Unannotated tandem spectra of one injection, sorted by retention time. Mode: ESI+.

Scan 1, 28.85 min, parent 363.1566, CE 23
High, over 33%: 363.157, 202.066, 233.054 | Mid, 8 to 33%: 353.182, 203.144, 201.225, 194.182

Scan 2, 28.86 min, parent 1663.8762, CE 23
High, over 33%: 1186.686, 167.829, 247.307, 922.784, 442.806, 773.797, 564.134

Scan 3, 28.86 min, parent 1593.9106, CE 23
High, over 33%: 734.130, 548.316, 1111.889, 1452.706, 756.477, 296.411, 497.886, 762.825, 649.238, 259.760, 239.653, 181.733, 167.711, 159.035

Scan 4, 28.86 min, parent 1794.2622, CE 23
High, over 33%: 202.066, 1696.460, 788.180, 802.354, 419.026, 327.252, 243.921, 238.969, 222.595

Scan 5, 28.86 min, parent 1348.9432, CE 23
High, over 33%: 555.504, 362.164, 638.713, 367.959

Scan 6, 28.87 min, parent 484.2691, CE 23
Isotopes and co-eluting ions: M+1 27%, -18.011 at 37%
High, over 33%: 202.066, 478.114, 211.977, 374.915

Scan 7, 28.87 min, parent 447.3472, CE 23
High, over 33%: 55.848, 134.284, 96.613, 122.510, 151.185, 256.231, 152.784, 161.028, 186.298, 145.595, 69.234, 184.705

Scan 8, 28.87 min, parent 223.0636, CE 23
High, over 33%: 223.063 | Mid, 8 to 33%: 92.123, 132.106, 127.913, 69.906, 192.008, 101.942

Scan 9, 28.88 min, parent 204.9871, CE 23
High, over 33%: 204.987 | Mid, 8 to 33%: 88.978, 110.935, 127.150

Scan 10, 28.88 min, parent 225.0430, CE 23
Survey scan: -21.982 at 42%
High, over 33%: 225.043, 202.066 | Mid, 8 to 33%: 81.098, 52.994, 200.952

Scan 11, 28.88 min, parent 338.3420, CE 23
High, over 33%: 338.341 | Mid, 8 to 33%: 288.122, 331.895, 219.048

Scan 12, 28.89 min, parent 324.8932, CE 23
High, over 33%: 118.957, 52.275, 52.843, 54.307, 75.601, 104.464, 135.271, 65.088, 75.867

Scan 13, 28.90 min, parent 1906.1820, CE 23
High, over 33%: 202.089, 187.798, 534.147, 404.641, 191.183

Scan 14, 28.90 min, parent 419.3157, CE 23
High, over 33%: 182.029, 148.988, 391.806, 81.913

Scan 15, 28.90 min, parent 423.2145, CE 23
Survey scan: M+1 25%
High, over 33%: 423.214 | Mid, 8 to 33%: 115.194, 54.651, 64.513, 56.521, 93.227, 122.772, 178.294, 340.972, 354.399, 54.600, 66.401

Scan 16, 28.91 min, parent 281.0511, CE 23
High, over 33%: 281.051, 167.065, 93.918, 131.109, 179.026, 83.040, 252.154

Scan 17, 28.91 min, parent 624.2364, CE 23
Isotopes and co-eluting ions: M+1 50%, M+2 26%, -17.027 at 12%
High, over 33%: 391.260, 453.690, 350.665, 74.962

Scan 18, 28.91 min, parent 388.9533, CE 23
High, over 33%: 276.271, 68.098, 295.019, 191.150

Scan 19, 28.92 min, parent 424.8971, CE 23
High, over 33%: 384.240, 328.928, 86.910, 289.713, 70.097, 250.137, 176.007, 132.145, 88.108

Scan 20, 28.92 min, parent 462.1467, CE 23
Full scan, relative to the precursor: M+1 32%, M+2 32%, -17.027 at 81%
High, over 33%: 314.756, 56.894, 269.296, 137.952, 200.075, 98.884

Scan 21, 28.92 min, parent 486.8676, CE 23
High, over 33%: 96.446, 78.375, 230.692, 105.748, 62.691, 223.087, 163.833, 216.788, 92.396, 73.147, 72.591, 61.490, 108.619

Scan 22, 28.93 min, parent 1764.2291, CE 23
High, over 33%: 202.089, 562.005, 954.638, 153.497, 254.555, 329.857

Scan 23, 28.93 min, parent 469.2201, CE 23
High, over 33%: 469.220, 218.107 | Mid, 8 to 33%: 64.904, 442.417

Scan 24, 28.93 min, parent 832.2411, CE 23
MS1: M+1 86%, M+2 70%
High, over 33%: 355.070, 299.062 | Mid, 8 to 33%: 239.095, 281.052, 221.084, 359.029, 415.036, 633.942, 503.110, 405.811 | Low, up to 8%: 209.169, 363.827, 128.113

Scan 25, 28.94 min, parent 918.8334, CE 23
High, over 33%: 812.890, 161.108, 228.936, 292.888, 258.307, 345.430, 802.840, 561.153

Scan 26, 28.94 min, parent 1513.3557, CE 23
High, over 33%: 1122.362, 1122.178, 325.327, 425.246, 226.380, 279.884, 244.529, 314.072

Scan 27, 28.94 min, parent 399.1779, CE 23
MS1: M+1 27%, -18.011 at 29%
High, over 33%: 399.178 | Low, up to 8%: 158.419, 369.467, 80.498, 167.363, 70.673, 103.730, 66.876, 173.038, 104.446, 127.427

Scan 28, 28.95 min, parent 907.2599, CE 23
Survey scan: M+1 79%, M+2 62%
High, over 33%: 202.089, 569.073, 350.118, 781.800, 240.739, 458.172, 402.863, 157.976

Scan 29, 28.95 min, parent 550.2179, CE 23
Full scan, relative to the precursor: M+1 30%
High, over 33%: 64.794, 498.780, 184.553, 169.616, 58.872, 158.970, 253.600, 77.689, 207.289

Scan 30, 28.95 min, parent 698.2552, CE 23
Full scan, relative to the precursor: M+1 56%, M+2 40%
High, over 33%: 369.122, 295.104, 221.085, 239.095, 310.960, 145.964, 166.187, 167.055, 201.958, 82.872, 259.089, 401.966

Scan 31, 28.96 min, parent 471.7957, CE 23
High, over 33%: 202.066, 286.047, 308.350, 241.733, 315.848, 203.874, 115.133, 62.066

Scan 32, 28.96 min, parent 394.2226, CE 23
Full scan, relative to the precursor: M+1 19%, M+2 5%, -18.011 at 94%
High, over 33%: 134.032, 372.028, 353.152, 77.041, 209.166, 71.875

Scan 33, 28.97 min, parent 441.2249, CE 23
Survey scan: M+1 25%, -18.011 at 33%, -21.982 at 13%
High, over 33%: 441.225 | Low, up to 8%: 363.338, 74.935, 50.953, 408.810, 355.022, 214.179, 71.050, 50.051, 259.782

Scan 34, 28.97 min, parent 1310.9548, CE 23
High, over 33%: 202.066, 606.257, 666.946, 1287.790, 1085.073, 713.630, 139.995, 410.944, 384.962

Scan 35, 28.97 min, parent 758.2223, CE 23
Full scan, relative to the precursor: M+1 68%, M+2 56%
High, over 33%: 299.062, 503.107, 429.088, 359.028, 355.070 | Mid, 8 to 33%: 415.036, 281.051, 221.085, 239.095, 149.045, 295.103, 225.043, 341.019 | Low, up to 8%: 758.225, 167.056, 278.151, 107.967, 187.963, 443.099, 430.087, 313.079, 118.841, 155.087, 92.027, 193.822, 189.232

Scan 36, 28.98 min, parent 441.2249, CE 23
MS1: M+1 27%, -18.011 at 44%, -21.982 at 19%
High, over 33%: 255.131, 102.992, 188.874, 374.943, 426.915, 201.864, 97.863, 73.086, 103.900

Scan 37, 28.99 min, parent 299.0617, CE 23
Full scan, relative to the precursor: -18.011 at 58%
High, over 33%: 193.333, 63.133, 94.513, 84.927, 51.308, 86.255, 147.417, 85.470, 54.179, 66.814, 52.687, 64.166, 64.124, 71.451, 92.323, 71.840

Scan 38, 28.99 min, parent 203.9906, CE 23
High, over 33%: 203.991 | Mid, 8 to 33%: 45.991, 58.888, 58.014

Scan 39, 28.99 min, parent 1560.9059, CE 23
High, over 33%: 916.049, 1045.251, 742.808, 598.058, 1124.043, 369.330, 180.637, 1290.322, 561.997, 166.760, 197.064, 225.092

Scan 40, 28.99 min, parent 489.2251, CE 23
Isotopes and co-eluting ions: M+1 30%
High, over 33%: 489.224 | Mid, 8 to 33%: 202.066, 76.872 | Low, up to 8%: 486.762, 450.366, 91.118

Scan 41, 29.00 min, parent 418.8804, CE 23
High, over 33%: 199.743, 194.472, 274.574, 55.831, 59.082, 74.019, 160.396, 71.647, 333.596, 59.685

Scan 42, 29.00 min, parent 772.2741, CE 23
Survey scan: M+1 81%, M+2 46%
High, over 33%: 161.503, 616.113, 139.074, 90.245, 414.139, 130.259, 262.687, 179.324, 289.633, 89.502

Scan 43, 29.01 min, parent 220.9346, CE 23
High, over 33%: 90.977 | Mid, 8 to 33%: 202.066, 194.137, 208.127, 91.861, 52.914, 159.807, 118.005

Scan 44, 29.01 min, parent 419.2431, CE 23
High, over 33%: 80.966, 117.895, 239.080, 120.145

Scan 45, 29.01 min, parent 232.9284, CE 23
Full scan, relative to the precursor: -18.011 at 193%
High, over 33%: 177.843, 88.978

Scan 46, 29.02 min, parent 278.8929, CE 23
High, over 33%: 253.091, 231.812, 256.710, 74.055

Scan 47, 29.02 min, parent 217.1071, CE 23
High, over 33%: 217.106, 155.070 | Mid, 8 to 33%: 57.651, 56.188, 214.707, 202.409, 191.594, 159.219, 176.380

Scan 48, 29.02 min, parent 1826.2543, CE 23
High, over 33%: 1718.114, 235.124, 1074.104, 1466.199, 551.579, 1543.520, 537.205, 941.146, 1667.008, 491.713, 372.789, 386.920, 211.024, 191.284, 187.871, 309.808, 150.427

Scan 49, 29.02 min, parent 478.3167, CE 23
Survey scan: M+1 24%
High, over 33%: 115.413, 285.881, 79.354, 235.476, 137.564, 374.925, 56.199, 331.391, 52.687, 67.704, 56.197

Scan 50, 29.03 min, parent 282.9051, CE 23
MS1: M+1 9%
High, over 33%: 193.980, 221.975, 187.196, 270.004

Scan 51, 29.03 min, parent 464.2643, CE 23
High, over 33%: 88.978, 59.947, 286.356, 117.114, 177.892, 429.295, 135.953

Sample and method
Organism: Homo sapiens
Mass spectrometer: Thermo Orbitrap Exploris 240
Strain: HFF-hTERT fibroblasts
Material: cultured fibroblast cells
Time: 72 hours post infection
Treatment: mock infection
Run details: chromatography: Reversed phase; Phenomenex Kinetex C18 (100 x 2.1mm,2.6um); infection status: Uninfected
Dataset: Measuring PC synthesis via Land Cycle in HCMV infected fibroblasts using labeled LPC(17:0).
